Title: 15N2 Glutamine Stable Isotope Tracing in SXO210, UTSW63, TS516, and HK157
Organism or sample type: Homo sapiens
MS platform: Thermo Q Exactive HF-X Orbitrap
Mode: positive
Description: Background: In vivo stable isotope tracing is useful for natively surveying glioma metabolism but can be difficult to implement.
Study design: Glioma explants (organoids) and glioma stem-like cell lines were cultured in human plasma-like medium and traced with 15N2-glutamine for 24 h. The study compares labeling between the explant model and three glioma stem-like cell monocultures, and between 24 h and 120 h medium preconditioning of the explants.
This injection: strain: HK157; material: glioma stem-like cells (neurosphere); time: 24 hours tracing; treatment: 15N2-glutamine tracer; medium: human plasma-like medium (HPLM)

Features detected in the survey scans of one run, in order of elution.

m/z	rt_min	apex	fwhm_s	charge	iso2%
405.199	3.67	2.4e4	81	-	-
200.237	3.69	3.4e4	40	-	-
75.043	3.69	3.2e4	23	-	-
230.998	3.69	2.7e4	18	-	-
170.128	3.71	3.4e5	11	-	-
310.200	3.71	6.3e4	62	-	-
124.087	3.71	5.5e4	26	-	-
121.101	3.71	2.3e4	21	-	-
225.962	3.71	2.2e4	38	-	-
245.112	3.73	4.4e4	16	-	-
252.049	3.73	3.2e4	13	-	-
154.067	3.73	2.3e4	34	-	-
266.172	3.75	4.2e4	45	-	-
212.103	3.75	2.2e4	18	-	-
83.046	3.75	2.2e4	20	-	-
273.973	3.77	5.8e4	113	-	-
167.079	3.77	4.9e4	48	-	-
125.071	3.79	6.3e4	67	-	-
231.069	3.79	3.4e4	20	-	-
114.893	3.81	5.9e4	81	-	-
232.061	3.81	2.8e4	11	-	-
606.367	3.81	2.1e4	12	-	-
213.941	3.82	5.4e4	45	-	-
262.864	3.82	2.8e4	14	-	-
237.196	3.82	2.5e4	49	-	-
238.092	3.82	2.3e4	29	-	-
72.044	3.86	2.1e4	22	-	-
231.056	3.92	3.0e4	16	-	-
200.968	3.92	2.4e4	54	-	-
238.045	3.94	4.7e4	16	-	-
302.195	3.94	3.3e4	16	-	-
269.993	3.94	2.4e4	20	-	-
156.077	3.94	2.3e4	23	-	-
208.021	3.94	2.1e4	41	-	-
240.882	3.96	2.3e4	64	-	-
100.112	4.00	8.5e4	27	-	-
194.081	4.00	7.8e4	15	-	-
176.037	4.00	4.9e4	19	-	-
231.069	4.00	3.2e4	22	-	-
73.040	4.00	2.8e4	6	-	-
286.110	4.00	2.3e4	11	-	-
650.895	4.00	2.2e4	11	-	-
322.077	4.00	2.1e4	32	-	-
254.018	4.04	6.0e4	18	-	-
297.082	4.04	2.1e4	15	-	-
164.091	4.06	5.7e4	11	-	-
128.045	4.06	2.1e4	13	-	-
254.041	4.08	2.4e4	46	-	-
113.059	4.08	2.1e4	22	-	-
118.065	4.12	3.1e4	8	-	-
90.074	4.14	4.3e4	52	-	-
118.126	4.14	3.2e4	13	-	-
246.170	4.16	3.1e5	20	1	-
101.071	4.16	2.7e5	5	-	-
224.837	4.16	2.8e4	14	-	-
131.081	4.18	2.1e5	42	-	-
202.180	4.18	6.2e4	16	-	-
148.097	4.20	2.3e5	7	-	-
97.076	4.20	7.7e4	54	-	-
75.068	4.22	2.2e4	12	-	-
258.279	4.22	2.1e4	25	-	-
132.102	4.24	1.2e5	6	-	-
75.043	4.24	3.1e4	47	-	-
230.997	4.24	2.6e4	54	-	-
202.216	4.24	2.3e4	29	-	-
150.112	4.25	3.3e5	5	-	-
239.175	4.25	8.2e4	8	-	-
308.009	4.25	2.2e4	20	-	-
178.986	4.27	2.6e4	15	-	-
209.068	4.27	2.4e4	20	-	-
96.922	4.31	2.2e5	214	-	-
118.065	4.31	3.0e4	12	-	-
190.107	4.33	3.0e4	37	-	-
212.101	4.33	2.5e4	20	-	-
116.107	4.35	4.3e4	26	-	-
231.069	4.35	3.3e4	23	-	-
100.039	4.35	2.3e4	18	-	-
160.097	4.35	2.1e4	35	-	-
117.066	4.35	2.1e4	21	-	-
268.095	4.37	4.3e4	8	-	-
158.173	4.37	3.7e4	39	-	-
268.116	4.37	3.2e4	9	-	-
137.059	4.37	2.7e4	15	-	-
314.146	4.37	2.5e4	32	-	-
231.127	4.37	2.4e4	63	-	-
372.101	4.37	2.4e4	25	-	-
650.394	4.39	2.4e4	20	-	-
236.072	4.39	2.3e4	16	-	-
344.227	4.39	2.2e4	23	-	-
372.077	4.43	3.1e4	13	-	-
150.026	4.43	2.7e4	20	-	-
274.201	4.43	2.6e4	12	-	-
203.139	4.43	2.2e4	12	-	-
252.049	4.45	4.8e4	16	-	-
181.993	4.45	4.7e4	16	-	-
268.022	4.45	3.1e4	15	-	-
203.048	4.45	2.3e4	13	-	-
170.117	4.47	9.1e4	14	-	-
103.131	4.47	6.7e4	7	-	-
85.028	4.47	5.6e4	12	-	-
377.145	4.47	3.5e4	18	-	-
80.954	4.47	2.4e4	14	-	-
104.107	4.49	1.6e5	21	-	-
210.110	4.49	1.4e5	9	-	-
176.037	4.49	1.2e5	9	-	-
226.084	4.49	4.5e4	7	-	-
148.042	4.51	1.0e5	9	-	-
188.128	4.51	5.0e4	11	-	-
118.065	4.51	2.8e4	7	-	-
110.060	4.51	2.2e4	8	-	-
388.226	4.51	2.2e4	44	-	-
153.091	4.51	2.1e4	13	-	-
181.170	4.51	2.1e4	9	-	-
112.076	4.53	3.0e4	29	-	-
223.081	4.55	2.2e4	12	-	-
124.112	4.55	2.1e4	8	-	-
114.088	4.57	3.8e5	9	-	-
114.073	4.57	1.8e5	10	-	-
114.070	4.57	1.7e5	10	-	-
185.164	4.57	1.2e5	32	-	-
142.122	4.57	4.6e4	13	-	-
206.066	4.57	3.1e4	41	-	-
78.956	4.57	2.6e4	14	-	-
113.054	4.57	2.5e4	14	-	-
213.094	4.57	2.1e4	20	-	-
115.063	4.59	2.1e5	10	-	-
249.107	4.59	7.0e4	7	-	-
186.221	4.59	6.4e4	29	-	-
320.873	4.59	5.2e4	21	-	-
158.030	4.59	4.7e4	8	-	-
304.899	4.59	4.5e4	8	-	-
145.097	4.59	4.0e4	13	-	-
364.880	4.59	2.9e4	33	-	-
325.153	4.59	2.2e4	7	-	-
336.847	4.59	2.1e4	19	-	-
270.021	4.61	1.6e5	73	-	-
224.835	4.61	9.3e4	19	-	-
235.080	4.61	5.1e4	39	-	-
366.103	4.61	4.7e4	10	-	-
251.054	4.61	4.4e4	25	-	-
114.386	4.61	3.0e4	6	-	-
174.004	4.61	2.8e4	7	-	-
438.378	4.61	2.7e4	8	-	-
156.113	4.61	2.6e4	14	-	-
127.087	4.61	2.3e4	14	-	-
113.747	4.61	2.3e4	8	-	-
344.121	4.62	1.2e5	13	-	-
172.119	4.62	1.2e5	12	-	-
228.232	4.62	4.6e4	10	-	-
202.216	4.62	3.9e4	12	-	-
173.079	4.62	2.3e4	12	-	-
112.087	4.64	1.8e5	53	-	-
335.174	4.64	1.2e5	7	-	-
208.118	4.64	8.0e4	13	-	-
223.114	4.64	3.1e4	8	-	-
300.859	4.64	2.9e4	33	-	-
178.035	4.64	2.6e4	20	-	-
100.039	4.64	2.4e4	57	-	-
209.153	4.64	2.1e4	14	-	-
139.050	4.66	1.0e5	10	-	-
184.920	4.66	3.5e4	12	-	-
365.207	4.66	2.3e4	29	-	-
210.133	4.68	3.1e5	49	-	-
222.054	4.68	1.2e5	12	-	-
271.016	4.68	1.1e5	47	-	-
126.066	4.68	8.4e4	9	-	-
189.073	4.68	7.4e4	23	-	-
483.099	4.68	4.9e4	13	-	-
345.049	4.68	4.3e4	9	-	-
383.217	4.68	2.8e4	16	-	-
89.115	4.68	2.6e4	16	-	-
300.024	4.68	2.6e4	7	-	-
329.075	4.68	2.5e4	12	-	-
368.063	4.68	2.4e4	13	-	-
606.368	4.68	2.1e4	22	-	-
266.079	4.70	3.5e5	10	-	-
121.039	4.70	8.5e4	10	-	-
443.223	4.70	6.5e4	8	-	-
474.152	4.70	6.4e4	8	-	-
455.184	4.70	5.0e4	12	-	-
367.031	4.70	4.8e4	9	-	-
302.056	4.70	4.3e4	7	-	-
525.143	4.70	4.1e4	7	-	-
490.125	4.70	3.9e4	7	-	-
628.383	4.70	3.6e4	16	-	-
254.222	4.70	3.5e4	9	-	-
340.012	4.70	3.1e4	9	-	-
355.986	4.70	2.3e4	12	-	-
268.075	4.70	2.3e4	8	-	-
212.175	4.72	1.1e5	46	-	-
465.205	4.72	6.0e4	8	-	-
140.986	4.72	5.7e4	8	-	-
285.124	4.72	5.2e4	13	-	-
166.072	4.72	4.8e4	9	-	-
487.187	4.72	4.2e4	8	-	-
503.161	4.72	3.7e4	6	-	-
246.243	4.72	2.9e4	9	-	-
433.203	4.72	2.7e4	5	-	-
209.068	4.72	2.7e4	12	-	-
254.042	4.72	2.6e4	9	-	-
281.164	4.72	2.3e4	7	-	-
493.140	4.72	2.2e4	8	-	-
280.168	4.74	1.9e5	9	1	-
298.027	4.74	1.6e5	13	-	-
178.122	4.74	1.5e5	55	-	-
186.123	4.74	1.1e5	43	-	-
98.919	4.74	5.8e4	194	-	-
383.004	4.74	5.7e4	9	-	-
322.046	4.74	4.9e4	10	-	-
270.015	4.74	4.3e4	20	-	-
248.035	4.74	4.3e4	12	-	-
499.072	4.74	3.4e4	27	-	-
268.132	4.74	3.0e4	8	-	-
273.973	4.74	2.7e4	22	-	-
212.038	4.74	2.2e4	50	-	-
128.082	4.74	2.1e4	14	-	-
275.074	4.76	1.6e5	12	1	-
210.079	4.76	1.4e5	16	-	-
222.124	4.76	1.0e5	9	-	-
103.131	4.76	9.8e4	40	-	-
142.117	4.76	5.9e4	13	-	-
550.161	4.76	4.2e4	11	-	-
292.052	4.76	3.8e4	9	-	-
277.190	4.76	3.2e4	46	-	-
223.081	4.76	3.2e4	8	-	-
128.107	4.76	2.6e4	11	-	-
311.146	4.76	2.4e4	7	-	-
403.179	4.76	2.4e4	12	-	-
566.135	4.78	3.0e4	9	-	-
353.116	4.80	6.2e4	12	-	-
291.048	4.82	3.0e5	11	-	-
528.179	4.82	5.1e4	13	-	-
293.047	4.82	2.7e4	6	-	-
584.356	4.82	2.5e4	8	-	-
336.847	4.82	2.4e4	12	-	-
102.066	4.84	3.2e4	7	-	-
306.973	4.86	7.0e4	23	-	-
231.069	4.86	2.8e4	11	-	-
305.014	4.86	2.2e4	8	-	-
95.060	4.90	2.3e5	85	-	-
196.983	4.92	4.7e4	7	-	-
114.894	4.92	2.8e4	8	-	-
212.101	4.92	2.5e4	22	-	-
181.009	4.92	2.5e4	11	-	-
100.021	4.94	1.1e5	7	-	-
205.965	4.94	4.8e4	6	-	-
189.991	4.96	3.6e4	8	-	-
290.999	4.98	1.3e5	61	-	-
208.117	5.00	5.3e4	15	-	-
109.076	5.00	3.4e4	63	-	-
85.028	5.00	2.5e4	13	-	-
292.035	5.00	2.4e4	40	-	-
703.573	5.00	2.2e4	9	-	-
254.041	5.01	2.8e4	13	-	-
193.133	5.01	2.1e4	20	-	-
271.074	5.03	3.1e5	9	1	-
122.081	5.03	3.0e5	63	-	-
80.948	5.03	1.3e5	140	-	-
225.043	5.03	2.1e4	11	-	-
241.154	5.05	6.4e4	11	-	-
82.945	5.07	4.2e4	33	-	-
231.083	5.07	2.5e4	12	-	-
150.027	5.07	2.1e4	48	-	-
275.026	5.09	1.3e5	74	-	-
127.123	5.09	2.5e4	47	-	-
115.086	5.11	6.5e4	11	-	-
146.154	5.11	2.6e4	31	-	-
160.097	5.11	2.3e4	28	-	-
186.034	5.13	2.3e4	16	-	-
229.154	5.13	2.1e4	11	-	-
210.133	5.15	3.1e5	34	-	-
153.138	5.15	3.2e4	22	-	-
109.101	5.17	2.2e4	29	-	-
139.123	5.19	8.9e4	59	-	-
423.205	5.19	6.5e4	15	-	-
148.097	5.19	5.7e4	9	-	-
118.089	5.19	2.8e4	9	-	-
335.028	5.19	2.2e4	43	-	-
282.888	5.21	2.4e4	19	-	-
132.987	5.23	4.0e4	8	-	-
98.096	5.25	2.5e4	15	-	-
87.044	5.25	2.1e4	18	-	-
250.079	5.27	1.9e5	9	1	-
228.097	5.27	1.5e5	9	-	-
425.136	5.27	3.7e4	9	-	-
286.150	5.27	3.3e4	8	-	-
102.055	5.27	3.0e4	8	-	-
211.137	5.27	2.7e4	29	-	-
266.053	5.29	2.5e5	9	-	-
119.126	5.29	4.2e4	18	-	-
157.097	5.31	4.7e4	14	-	-
112.029	5.31	3.2e4	11	-	-
157.130	5.31	3.0e4	7	-	-
170.088	5.31	2.3e4	14	-	-
157.108	5.33	1.3e5	69	-	-
213.123	5.35	7.1e4	21	-	-
322.909	5.35	2.8e4	14	-	-
165.051	5.37	3.1e5	13	-	-
158.130	5.37	2.8e4	8	-	-
290.268	5.37	2.6e4	16	-	-
94.929	5.39	3.3e5	105	-	-
164.092	5.39	9.2e4	9	-	-
146.081	5.39	7.3e4	8	-	-
130.123	5.39	2.7e4	18	-	-
324.823	5.39	2.3e4	23	-	-
204.045	5.39	2.1e4	48	-	-
372.100	5.41	3.6e4	30	-	-
351.842	5.41	2.1e4	22	-	-
101.107	5.43	8.2e4	13	-	-
129.066	5.43	3.6e4	13	-	-
206.077	5.43	3.2e4	11	-	-
297.008	5.43	2.9e4	22	-	-
88.127	5.43	2.1e4	11	-	-
134.081	5.45	6.3e4	8	-	-
163.933	5.45	3.0e4	11	-	-
236.072	5.45	2.5e4	25	-	-
90.074	5.45	2.2e4	18	-	-
76.076	5.46	6.4e4	23	-	-
125.107	5.48	1.5e5	23	-	-
134.027	5.48	1.1e5	6	-	-
88.021	5.48	7.1e4	8	-	-
312.981	5.48	4.3e4	18	-	-
128.070	5.48	3.3e4	13	-	-
403.179	5.48	2.9e4	7	-	-
186.034	5.48	2.7e4	11	-	-
159.113	5.48	2.7e4	12	-	-
210.050	5.50	3.7e5	9	1	-
226.024	5.50	1.9e5	8	1	-
170.134	5.50	6.4e4	16	-	-
149.059	5.50	6.2e4	6	-	-
107.049	5.50	5.1e4	8	-	-
156.113	5.50	5.0e4	18	-	-
191.118	5.50	3.2e4	8	-	-
171.137	5.50	2.4e4	20	-	-
308.026	5.50	2.1e4	9	-	-
106.086	5.52	2.3e5	8	-	-
241.997	5.52	5.4e4	8	-	-
187.126	5.52	4.6e4	20	-	-
266.016	5.52	4.0e4	11	-	-
146.019	5.52	3.4e4	7	-	-
144.081	5.52	3.3e4	7	-	-
93.070	5.52	3.2e4	12	-	-
331.988	5.52	2.7e4	7	-	-
212.032	5.52	2.5e4	7	-	-
170.117	5.52	2.5e4	13	-	-
281.990	5.52	2.3e4	7	-	-
179.064	5.52	2.2e4	18	-	-
328.955	5.52	2.2e4	36	-	-
131.049	5.54	4.8e4	8	-	-
105.070	5.54	3.3e4	15	-	-
478.106	5.54	3.2e4	6	-	-
166.093	5.54	2.3e4	5	-	-
359.028	5.54	2.2e4	15	-	-
176.139	5.56	3.0e5	4	-	-
171.125	5.56	4.5e4	20	-	-
290.884	5.56	3.6e4	26	-	-
316.079	5.56	3.2e4	19	-	-
456.124	5.58	6.9e4	12	-	-
139.112	5.58	5.5e4	13	-	-
74.061	5.58	5.5e4	22	-	-
234.917	5.58	4.7e4	21	-	-
115.123	5.60	2.7e5	15	-	-
143.118	5.60	2.4e5	19	-	-
146.925	5.60	1.2e5	19	-	-
226.105	5.60	8.2e4	9	-	-
465.144	5.60	5.0e4	13	-	-
448.115	5.60	4.6e4	14	-	-
77.575	5.60	3.3e4	13	-	-
85.028	5.62	3.7e5	9	-	-
176.065	5.62	2.0e5	8	-	-
177.134	5.62	1.4e5	8	-	-
306.059	5.62	1.4e5	8	-	-
266.865	5.62	1.3e5	33	-	-
119.083	5.62	1.2e5	6	-	-
222.083	5.62	4.9e4	14	-	-
123.079	5.62	4.7e4	21	-	-
252.048	5.62	3.9e4	15	-	-
291.069	5.64	3.0e5	10	1	-
192.040	5.64	1.4e5	5	-	-
224.832	5.64	1.4e5	14	-	-
379.069	5.64	9.3e4	10	-	-
290.085	5.64	8.4e4	9	-	-
269.088	5.64	8.2e4	8	-	-
144.102	5.64	7.4e4	9	-	-
232.032	5.64	5.3e4	13	-	-
300.861	5.64	4.7e4	7	-	-
145.049	5.64	3.8e4	9	-	-
322.831	5.64	3.5e4	23	-	-
282.897	5.64	3.4e4	15	-	-
242.078	5.64	3.2e4	9	-	-
162.076	5.64	2.7e4	21	-	-
204.117	5.66	1.2e5	10	-	-
200.894	5.66	1.1e5	33	-	-
262.110	5.66	7.5e4	9	-	-
258.068	5.66	4.5e4	6	-	-
80.954	5.66	4.4e4	21	-	-
102.055	5.66	4.2e4	13	-	-
96.044	5.66	4.0e4	7	-	-
115.095	5.66	4.0e4	15	-	-
244.932	5.66	3.6e4	19	-	-
